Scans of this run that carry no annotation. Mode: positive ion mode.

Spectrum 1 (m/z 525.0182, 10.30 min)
strong (>30%): 525.0192
medium (5-30%): 95.0857 107.0855 81.0701 201.1639 109.1011 269.0034 121.1016 420.9926 95.0494 119.0857 219.1745 145.1014 93.0701 280.0192 472.0122 109.0649 154.1229 161.1328 105.0701 133.1016 135.0808 226.1805 113.0600 85.0652 159.1173 227.1846 137.0965

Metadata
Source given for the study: environmental samples
Instrument: Q Exactive
Study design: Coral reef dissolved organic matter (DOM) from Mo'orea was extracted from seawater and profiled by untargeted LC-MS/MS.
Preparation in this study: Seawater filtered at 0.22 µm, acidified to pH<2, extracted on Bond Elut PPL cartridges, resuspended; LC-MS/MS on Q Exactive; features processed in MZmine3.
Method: Q Exactive LC-MS/MS, PPL extract
Material: seawater DOM (PPL extract)
Setting: coral reef, Mo'orea
Project: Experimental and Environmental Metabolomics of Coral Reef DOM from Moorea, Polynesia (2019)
